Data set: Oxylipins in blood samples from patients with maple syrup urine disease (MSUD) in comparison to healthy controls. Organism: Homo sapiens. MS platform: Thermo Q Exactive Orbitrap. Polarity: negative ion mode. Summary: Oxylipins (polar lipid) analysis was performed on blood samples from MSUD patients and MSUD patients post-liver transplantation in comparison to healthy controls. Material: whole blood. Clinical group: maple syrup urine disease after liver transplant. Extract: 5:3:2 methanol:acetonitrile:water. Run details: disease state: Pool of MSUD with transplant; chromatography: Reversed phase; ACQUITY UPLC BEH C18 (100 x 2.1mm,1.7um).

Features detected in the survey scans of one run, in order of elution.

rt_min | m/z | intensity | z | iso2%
0.96 | 263.115 | 9.2e4 | - | -
0.96 | 609.954 | 3.3e5 | - | -
0.96 | 117.049 | 2.2e5 | - | -
0.96 | 344.012 | 1.0e5 | - | -
0.96 | 291.100 | 9.9e4 | - | -
0.97 | 209.104 | 1.6e5 | - | -
0.97 | 151.070 | 1.5e5 | - | -
0.97 | 204.077 | 1.2e5 | - | -
0.97 | 189.854 | 8.5e4 | - | -
0.98 | 245.104 | 1.2e5 | - | -
0.98 | 171.077 | 2.5e5 | - | -
0.98 | 152.071 | 1.5e5 | - | -
0.98 | 190.988 | 1.3e5 | - | -
0.99 | 442.017 | 2.2e5 | - | -
0.99 | 400.876 | 8.7e4 | - | -
0.99 | 124.039 | 3.3e5 | - | -
0.99 | 154.050 | 1.2e5 | - | -
1.00 | 127.039 | 1.6e5 | - | -
1.00 | 243.171 | 1.3e5 | - | -
1.00 | 215.103 | 1.0e5 | - | -
1.00 | 226.927 | 1.0e5 | - | -
1.00 | 435.927 | 1.0e5 | - | -
1.00 | 463.944 | 9.3e4 | - | -
1.00 | 202.108 | 9.1e4 | - | -
1.01 | 176.082 | 4.0e5 | - | -
1.01 | 232.120 | 1.0e5 | - | -
1.01 | 223.120 | 9.9e4 | - | -
1.01 | 261.136 | 9.6e4 | - | -
1.01 | 242.104 | 9.2e4 | - | -
1.01 | 168.113 | 2.1e5 | - | -
1.01 | 229.109 | 2.1e5 | - | -
1.01 | 161.071 | 9.2e4 | - | -
1.01 | 248.140 | 9.0e4 | - | -
1.01 | 122.060 | 8.9e4 | - | -
1.01 | 213.124 | 8.8e4 | - | -
1.01 | 274.131 | 8.3e4 | - | -
1.02 | 240.004 | 1.3e5 | - | -
1.02 | 322.091 | 9.7e4 | - | -
1.02 | 142.050 | 2.4e5 | - | -
1.02 | 250.033 | 2.2e5 | - | -
1.02 | 193.098 | 1.2e5 | - | -
1.02 | 149.027 | 8.5e4 | - | -
1.03 | 368.148 | 3.0e5 | - | -
1.03 | 158.081 | 2.8e5 | - | -
1.03 | 240.051 | 1.8e5 | - | -
1.03 | 516.166 | 1.4e5 | - | -
1.03 | 241.109 | 1.0e5 | - | -
1.03 | 188.884 | 9.4e4 | - | -
1.03 | 192.049 | 8.1e4 | - | -
1.03 | 179.045 | 7.8e4 | - | -
1.03 | 264.933 | 7.0e4 | - | -
1.04 | 390.988 | 1.3e5 | - | -
1.04 | 210.077 | 9.3e4 | - | -
1.04 | 226.119 | 7.3e4 | - | -
1.04 | 248.115 | 8.1e4 | - | -
1.05 | 353.995 | 2.6e5 | - | -
1.05 | 497.044 | 1.1e5 | - | -
1.05 | 122.071 | 9.6e4 | - | -
1.05 | 209.093 | 9.5e4 | - | -
1.05 | 191.082 | 9.2e4 | - | -
1.05 | 208.072 | 8.0e4 | - | -
1.05 | 156.066 | 2.3e5 | - | -
1.05 | 448.004 | 2.0e5 | - | -
1.05 | 170.081 | 2.0e5 | - | -
1.06 | 190.098 | 3.7e5 | - | -
1.06 | 179.093 | 1.6e5 | - | -
1.06 | 152.001 | 1.4e5 | - | -
1.06 | 238.120 | 1.2e5 | - | -
1.06 | 193.109 | 1.1e5 | - | -
1.06 | 227.104 | 1.1e5 | - | -
1.06 | 156.085 | 1.0e5 | - | -
1.06 | 217.109 | 3.7e5 | - | -
1.06 | 172.039 | 3.2e5 | - | -
1.06 | 337.978 | 1.6e5 | - | -
1.06 | 236.985 | 1.6e5 | - | -
1.06 | 315.002 | 1.2e5 | - | -
1.06 | 254.115 | 1.1e5 | - | -
1.06 | 108.055 | 1.1e5 | - | -
1.07 | 149.071 | 5.3e5 | - | -
1.07 | 177.010 | 2.6e5 | - | -
1.07 | 229.069 | 2.5e5 | - | -
1.07 | 221.104 | 2.4e5 | - | -
1.07 | 163.087 | 2.4e5 | - | -
1.07 | 235.120 | 1.8e5 | - | -
1.07 | 129.049 | 1.7e5 | - | -
1.07 | 435.926 | 1.6e5 | - | -
1.07 | 201.016 | 1.4e5 | - | -
1.07 | 148.963 | 1.3e5 | - | -
1.07 | 484.040 | 1.2e5 | - | -
1.07 | 209.949 | 1.2e5 | - | -
1.07 | 294.146 | 1.0e5 | - | -
1.07 | 291.040 | 1.0e5 | - | -
1.07 | 420.962 | 9.0e4 | - | -
1.07 | 249.099 | 8.2e4 | - | -
1.07 | 237.014 | 3.0e5 | - | -
1.07 | 237.005 | 3.0e5 | - | -
1.07 | 231.036 | 2.9e5 | - | -
1.07 | 319.071 | 2.1e5 | - | -
1.07 | 202.098 | 1.7e5 | - | -
1.07 | 268.040 | 1.2e5 | - | -
